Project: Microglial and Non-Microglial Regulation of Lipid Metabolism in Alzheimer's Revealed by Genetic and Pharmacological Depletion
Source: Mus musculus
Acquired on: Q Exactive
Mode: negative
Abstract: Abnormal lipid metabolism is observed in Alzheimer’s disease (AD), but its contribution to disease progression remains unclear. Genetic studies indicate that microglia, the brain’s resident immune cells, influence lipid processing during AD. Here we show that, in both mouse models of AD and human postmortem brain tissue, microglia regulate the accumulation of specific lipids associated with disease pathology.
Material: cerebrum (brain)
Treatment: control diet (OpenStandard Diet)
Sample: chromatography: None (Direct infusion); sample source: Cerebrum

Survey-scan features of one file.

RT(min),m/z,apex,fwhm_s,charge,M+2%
2.66,818.527,1.7e4,5,-,-
2.67,611.283,2.5e4,3,-,-
2.67,740.382,2.5e4,4,-,-
2.67,792.432,2.2e4,59,-,-
2.67,689.459,2.1e4,10,-,-
2.67,771.528,2.0e4,4,-,-
2.67,845.643,1.9e4,8,-,-
2.67,728.557,1.7e4,8,-,-
2.67,602.969,1.7e4,10,-,-
2.67,737.441,1.7e4,3,-,-
2.67,957.785,1.6e4,15,-,-
2.67,733.484,1.6e4,9,-,-
2.68,958.917,1.8e5,75,-,-
2.68,676.945,1.2e5,80,-,-
2.68,991.913,1.1e5,75,-,-
2.68,941.917,1.1e5,75,-,-
2.68,717.938,9.3e4,67,-,-
2.68,608.951,8.0e4,59,3,-
2.68,926.424,7.4e4,60,-,-
2.68,976.420,6.7e4,48,-,-
2.68,909.926,6.1e4,53,-,-
2.68,933.920,4.6e4,29,-,-
2.68,628.909,4.5e4,21,-,-
2.68,678.905,4.5e4,40,-,-
2.68,811.895,4.0e4,14,-,-
2.68,860.432,3.1e4,42,-,-
2.68,568.449,3.0e4,27,-,-
2.68,934.421,2.3e4,12,-,-
2.68,659.440,2.2e4,23,-,-
2.68,792.542,1.6e4,10,-,-
2.68,823.528,1.6e4,4,-,-
2.68,808.928,1.9e5,83,-,-
2.68,693.943,2.9e4,24,-,-
2.68,701.943,1.9e4,7,-,-
2.68,727.001,1.8e4,11,-,-
2.68,646.952,1.8e4,4,-,-
2.68,977.881,1.8e4,15,-,-
2.69,730.951,2.4e4,31,-,-
2.70,742.441,2.6e4,16,-,-
2.70,685.444,2.4e4,19,-,-
2.71,892.926,1.6e5,78,-,-
2.71,793.435,1.0e5,49,-,-
2.71,660.446,9.5e4,71,-,-
2.71,783.929,4.1e4,48,-,-
2.71,888.933,2.8e4,59,-,-
2.71,747.477,1.9e4,10,-,-
2.71,943.926,1.8e4,7,-,-
2.71,570.962,1.7e4,5,-,-
2.71,868.430,1.6e4,5,-,-
2.71,567.443,1.5e4,5,-,-
2.72,622.955,2.0e4,18,-,-
2.72,765.524,1.5e4,8,-,-
2.73,774.935,4.8e4,41,-,-
2.73,701.439,2.6e4,58,-,-
2.73,902.949,1.7e4,6,-,-
2.74,641.946,7.0e4,54,-,-
2.74,576.446,5.3e4,61,-,-
2.74,954.924,5.0e4,69,-,-
2.74,861.891,4.0e4,32,-,-
2.74,560.958,2.3e4,9,-,-
2.74,851.524,2.0e4,5,-,-
2.75,775.932,2.9e5,81,-,-
2.75,792.933,2.9e5,85,1,-
2.75,942.922,1.5e5,79,-,-
2.75,800.930,8.1e4,40,-,-
2.75,760.439,6.8e4,67,-,-
2.75,893.426,6.0e4,49,-,-
2.75,791.928,4.9e4,5,-,-
2.75,551.953,4.9e4,51,-,-
2.75,601.950,4.7e4,19,-,-
2.75,640.945,4.6e4,50,-,-
2.75,740.939,4.3e4,48,-,-
2.75,874.927,4.0e4,32,-,-
2.75,924.926,3.9e4,3,2,-
2.75,677.446,3.7e4,35,-,-
2.75,907.924,3.7e4,71,-,-
2.75,944.883,3.5e4,43,-,-
2.75,917.924,3.1e4,26,-,-
2.75,961.884,3.1e4,61,-,-
2.75,751.436,2.9e4,20,-,-
2.75,725.489,2.5e4,13,-,-
2.75,691.525,2.5e4,62,-,-
2.75,834.559,2.3e4,4,-,-
2.75,725.434,2.3e4,4,-,-
2.75,887.607,2.3e4,15,-,-
2.75,666.342,2.2e4,13,-,-
2.75,773.992,2.0e4,5,-,-
2.75,834.430,1.9e4,8,-,-
2.75,809.514,1.9e4,15,-,-
2.75,893.929,1.8e4,12,-,-
2.75,803.560,1.7e4,4,-,-
2.75,601.445,1.5e4,5,-,-
2.76,675.939,2.8e5,82,-,-
2.76,776.434,1.1e5,64,1,-
2.76,726.437,9.9e4,71,-,-
2.76,826.431,8.9e4,80,-,-
2.76,843.431,7.1e4,72,-,-
2.76,684.942,6.7e4,51,-,-
2.76,728.902,4.7e4,18,-,-
2.76,950.919,3.8e4,53,-,-
2.76,668.443,3.4e4,31,-,-
2.76,840.932,3.4e4,54,-,-
2.76,695.906,3.1e4,50,-,-
2.76,994.880,3.0e4,47,-,-
2.76,828.896,2.7e4,44,-,-
2.76,727.506,2.3e4,37,-,-
2.76,592.450,2.0e4,9,-,-
2.76,572.959,1.9e4,8,-,-
2.76,834.947,1.8e4,8,-,-
2.76,775.436,1.7e4,2,-,-
2.77,809.429,6.6e4,63,-,-
2.77,724.943,6.1e4,63,-,-
2.77,593.951,3.3e4,49,-,-
2.77,844.890,2.6e4,36,-,-
2.77,916.918,2.5e4,54,-,-
2.77,729.403,2.0e4,4,-,-
2.77,738.944,1.9e4,5,-,-
2.77,581.964,1.8e4,10,-,-
2.77,757.935,1.8e4,4,-,-
2.77,866.501,1.7e4,13,-,-
2.77,835.622,1.6e4,3,-,-
2.79,560.957,2.3e4,4,-,-
2.80,875.925,2.2e5,82,-,-
2.80,790.936,9.4e4,84,-,-
2.80,688.946,3.8e4,68,-,-
2.80,928.888,2.8e4,25,-,-
2.80,822.525,2.7e4,29,-,-
2.80,901.542,2.5e4,54,-,-
2.80,706.937,2.0e4,13,-,-
2.80,901.425,1.9e4,7,-,-
2.81,727.443,2.1e4,39,-,-
2.81,816.924,1.6e4,5,-,-
2.81,646.952,1.6e4,3,-,-
2.82,856.927,6.7e4,84,-,-
2.82,959.922,4.4e4,54,-,-
2.82,638.950,2.0e4,40,-,-
2.82,659.944,3.3e5,82,-,-
2.82,925.922,1.9e5,79,-,-
2.82,824.935,5.0e4,57,-,-
2.82,957.921,3.7e4,54,-,-
2.82,884.425,2.1e4,7,-,-
2.83,921.926,1.7e4,10,-,-
2.84,900.922,4.2e4,49,-,-
2.84,642.447,2.2e4,5,-,-
2.84,602.969,1.8e4,18,-,-
2.85,974.913,6.2e4,44,-,-
2.85,788.972,4.7e4,82,-,-
2.85,924.920,4.1e4,72,-,-
2.85,868.429,1.7e4,5,-,-
2.86,851.429,2.4e4,28,-,-
2.86,827.516,2.1e4,37,-,-
2.86,820.560,2.0e4,4,-,-
2.86,724.264,1.8e4,7,-,-
2.86,728.557,1.7e4,8,-,-
2.87,788.941,2.8e4,84,-,-
2.87,704.942,2.0e4,6,-,-
2.88,593.284,2.4e4,28,-,-
2.88,617.401,2.2e4,30,-,-
2.88,771.529,2.1e4,41,-,-
2.88,957.785,1.9e4,8,-,-
2.89,742.937,3.5e5,100,-,-
2.89,759.937,1.7e5,77,1,-
2.89,767.935,7.2e4,50,-,-
2.89,674.945,2.8e4,11,-,-
2.89,735.977,2.3e4,19,-,-
2.89,770.950,2.1e4,29,-,-
2.89,988.926,1.8e4,13,-,-
2.89,700.525,1.7e4,6,-,-
2.89,598.495,1.6e4,5,-,-
2.89,727.544,1.6e4,5,-,-
2.89,984.417,1.6e4,4,-,-
2.89,609.947,4.3e5,97,-,-
2.89,858.924,1.9e5,77,-,-
2.89,761.898,3.8e4,33,-,-
2.89,620.417,2.7e4,21,-,-
2.89,728.009,2.7e4,13,-,-
2.89,880.508,2.5e4,40,-,-
2.89,760.484,2.4e4,8,-,-
2.89,659.448,2.4e4,16,-,-
2.89,747.977,2.2e4,18,-,-
2.89,851.524,2.2e4,8,-,-
2.89,773.490,2.1e4,27,-,-
2.89,746.485,2.0e4,9,-,-
2.89,661.904,1.9e4,6,-,-
2.89,778.572,1.7e4,6,-,-
2.89,818.527,1.7e4,13,-,-
2.89,784.984,1.7e4,5,-,-
2.89,831.534,1.6e4,4,-,-
2.90,645.432,2.5e4,25,-,-
2.90,724.447,2.4e4,22,-,-
2.90,714.369,2.4e4,42,-,-
2.90,661.427,2.1e4,3,-,-
2.90,835.622,1.7e4,6,-,-
2.91,922.917,2.3e4,69,-,-
2.91,727.001,2.1e4,19,-,-
2.91,787.565,1.5e4,4,-,-
2.92,759.432,5.3e4,43,-,-
2.92,635.447,3.2e4,28,-,-
2.92,967.921,2.8e4,37,-,-
2.92,553.184,1.9e4,60,-,-
2.92,842.525,1.5e4,23,-,-
2.93,842.425,2.9e4,43,-,-
2.93,639.297,2.3e4,5,-,-
2.93,682.474,2.0e4,6,-,-
2.93,868.560,1.9e4,6,-,-
2.93,744.951,1.8e4,8,-,-
2.93,552.972,1.6e4,9,-,-
2.94,794.893,1.6e4,4,-,-
2.94,762.346,1.6e4,8,-,-
2.95,740.382,2.0e4,21,-,-
2.95,772.985,1.7e4,9,-,-
2.96,778.899,4.2e4,56,-,-
2.96,834.559,2.4e4,4,-,-
2.96,745.903,2.3e4,7,-,-
2.96,586.494,1.9e4,26,-,-
2.96,844.890,1.7e4,13,-,-
2.96,651.442,3.4e4,10,-,-
2.97,807.931,2.1e4,26,-,-
2.98,720.953,1.8e4,6,-,-
2.98,821.541,1.6e4,5,-,-
2.98,802.956,1.6e4,5,-,-
2.98,876.620,1.6e4,9,-,-
2.99,791.935,4.5e4,13,-,-
2.99,878.892,2.7e4,50,-,-
2.99,901.426,2.6e4,5,-,-
2.99,818.433,1.6e4,8,-,-
3.00,820.560,2.1e4,18,-,-
3.00,776.557,1.9e4,28,-,-
3.00,741.376,1.8e4,14,-,-
3.00,734.953,1.5e4,6,-,-
3.01,818.526,2.1e4,15,-,-
3.01,728.008,2.0e4,5,-,-
3.01,552.270,1.6e4,5,-,-
3.01,766.567,1.6e4,18,-,-
3.01,702.962,1.5e4,5,-,-
3.03,925.422,1.7e4,21,-,-
3.03,749.529,2.1e4,46,-,-
3.03,704.942,1.9e4,37,-,-
3.03,727.544,1.8e4,8,-,-
3.05,934.422,1.7e4,7,-,-
3.05,661.427,1.6e4,5,-,-
3.06,609.452,2.6e4,81,-,-
3.06,735.476,2.1e4,27,-,-
3.06,638.950,1.6e4,18,-,-
3.07,812.538,2.7e4,12,-,-
3.07,622.955,1.8e4,10,-,-
3.08,748.522,3.4e4,6,-,-
3.08,670.956,2.7e4,32,-,-
3.08,798.482,2.0e4,3,-,-
3.08,730.951,1.7e4,6,-,-
3.08,863.654,1.6e4,6,-,-
3.08,682.475,1.5e4,6,-,-
3.09,894.887,2.7e4,22,-,-
3.09,777.439,1.5e4,6,-,-
3.09,751.436,2.4e4,31,-,-
3.09,716.520,1.6e4,10,-,-
3.10,757.935,1.7e4,16,-,-
3.10,724.264,1.7e4,7,-,-
3.10,762.346,1.5e4,4,-,-
3.11,665.349,2.4e4,34,-,-
3.11,642.447,2.2e4,12,-,-
3.11,988.927,2.0e4,7,-,-
3.11,801.432,2.0e4,37,-,-
3.11,713.491,1.8e4,4,-,-
3.12,791.933,4.0e4,25,-,-
3.12,695.906,2.4e4,14,-,-
3.12,620.943,2.4e4,21,-,-
3.12,804.935,1.8e4,18,-,-
3.13,748.521,2.9e4,14,-,-
3.13,845.562,2.2e4,20,-,-
3.13,659.440,2.2e4,15,-,-
3.13,845.643,1.9e4,13,-,-
3.13,835.622,1.9e4,15,-,-
3.13,778.573,1.8e4,5,-,-
3.13,868.560,1.7e4,10,-,-
3.13,620.960,1.6e4,7,-,-
3.14,745.903,1.9e4,4,-,-
3.14,957.785,1.5e4,5,-,-
3.16,608.941,1.8e4,4,-,-
3.16,864.566,1.8e4,15,-,-
3.16,887.608,1.6e4,21,-,-
3.16,747.476,1.5e4,5,-,-
3.16,674.943,2.2e4,35,-,-
3.17,928.889,2.1e4,20,-,-
3.17,851.429,1.7e4,31,-,-
3.18,934.421,1.9e4,8,-,-
3.18,580.279,1.8e4,17,-,-
3.20,734.953,1.6e4,4,-,-
3.21,823.578,2.4e4,53,-,-
3.21,974.827,1.8e4,13,-,-
3.21,617.401,1.8e4,5,-,-
3.21,684.956,1.8e4,2,-,-
3.21,788.521,1.8e4,9,-,-
3.21,766.567,1.7e4,3,-,-
3.23,726.499,2.3e4,37,-,-
3.23,772.483,2.1e4,15,-,-
3.23,774.525,1.6e4,5,-,-
3.23,960.425,1.5e4,5,-,-
3.24,814.558,1.9e4,46,-,-
3.24,738.943,1.8e4,7,-,-
3.24,818.951,1.6e4,6,-,-
3.24,701.943,1.6e4,11,-,-
3.24,918.945,1.6e4,16,-,-
3.29,744.552,1.8e4,32,-,-
3.29,617.401,1.5e4,16,-,-
3.30,618.963,2.9e4,26,-,-
3.30,778.573,1.8e4,10,-,-
3.30,661.905,1.8e4,4,-,-
3.30,776.557,1.8e4,21,-,-
3.30,845.643,1.7e4,24,-,-
3.30,791.936,3.2e4,18,-,-
3.32,860.589,2.0e4,36,-,-
3.33,724.483,2.7e4,17,1,-
3.33,735.977,2.4e4,15,-,-
3.33,785.550,2.1e4,50,-,-
3.33,746.485,1.6e4,34,-,-
3.34,831.534,1.7e4,7,-,-
3.35,682.475,1.5e4,4,-,-
3.36,863.654,1.5e4,8,-,-
3.37,910.429,2.2e4,16,-,-
3.37,642.448,1.9e4,6,-,-
3.37,608.940,1.7e4,17,-,-
3.37,603.321,1.7e4,24,-,-
3.37,559.455,1.5e4,5,-,-
3.38,651.946,2.0e4,18,-,-
3.38,748.484,2.0e4,6,-,-
3.38,797.529,1.8e4,27,-,-
3.38,846.525,1.6e4,7,-,-
3.38,813.545,1.6e4,4,-,-
3.39,773.992,2.0e4,13,-,-
3.39,724.985,1.8e4,18,-,-
3.39,772.984,1.7e4,18,-,-
3.40,940.826,1.6e4,6,-,-
3.41,701.942,1.5e4,9,-,-
3.42,745.903,1.6e4,34,-,-
3.43,773.490,1.7e4,6,-,-
3.43,894.887,1.7e4,12,-,-
3.44,748.523,3.3e4,18,-,-
3.44,666.342,2.0e4,19,-,-
3.44,700.525,1.6e4,7,-,-
3.49,748.523,2.4e4,4,-,-
3.49,841.531,1.8e4,31,1,-
3.49,580.279,1.8e4,14,-,-
3.50,674.946,1.9e4,29,-,-
3.50,818.528,1.6e4,7,-,-
3.50,714.369,2.2e4,36,-,-
3.50,760.484,2.0e4,15,-,-
3.50,728.557,2.0e4,20,-,-
3.50,835.623,2.0e4,11,-,-
3.53,642.447,1.8e4,5,-,-
3.54,818.433,1.7e4,8,-,-
3.54,685.444,1.7e4,4,-,-
3.54,834.947,1.6e4,11,-,-
3.54,773.490,1.6e4,14,-,-
3.54,844.890,1.5e4,19,-,-
3.56,578.912,1.7e4,14,-,-
3.57,951.423,1.5e4,3,-,-
3.59,791.930,3.0e4,18,-,-
3.60,834.559,1.6e4,3,-,-
3.60,600.427,1.6e4,5,-,-
3.60,940.826,1.5e4,6,-,-
3.61,724.985,2.6e4,5,-,-
3.61,760.985,2.6e4,6,-,-
3.61,701.439,1.7e4,7,2,-
3.61,724.264,1.6e4,6,-,-
3.61,666.342,1.5e4,24,-,-
3.62,580.279,1.9e4,6,-,-
3.62,744.552,1.5e4,23,-,-
3.64,751.436,1.7e4,13,-,-
3.65,702.513,1.8e4,24,-,-
3.68,738.500,2.9e4,31,-,-
3.68,760.985,2.1e4,13,-,-
3.68,609.452,1.5e4,5,-,-
3.69,748.523,2.9e4,25,-,-
3.69,683.935,1.7e4,7,-,-
3.69,617.401,1.7e4,12,-,-
3.69,863.608,1.6e4,13,-,-
3.69,957.785,1.5e4,15,-,-
3.71,790.550,1.9e4,6,-,-
3.71,834.559,1.5e4,5,-,-
3.72,608.940,1.6e4,27,-,-
3.78,866.922,1.5e4,7,-,-
3.82,820.560,1.9e4,7,-,-
3.83,598.430,7.5e4,11,-,-
3.83,599.423,5.7e4,11,1,-
3.83,724.264,1.6e4,10,-,-
3.83,704.942,1.6e4,8,-,-
3.83,734.953,1.5e4,10,-,-
3.83,604.948,1.5e4,12,-,-
3.85,724.483,1.7e4,8,-,-
3.85,743.940,1.7e4,14,-,-
3.85,728.009,1.6e4,9,-,-
3.85,724.430,5.3e4,6,-,-
3.85,620.417,1.7e4,6,-,-
3.85,844.890,1.6e4,5,-,-
3.86,910.429,1.6e4,5,-,-
3.88,827.516,1.6e4,4,-,-
3.92,725.433,2.8e4,4,-,-
3.92,772.483,1.8e4,4,-,-
3.92,768.436,1.7e4,2,-,-
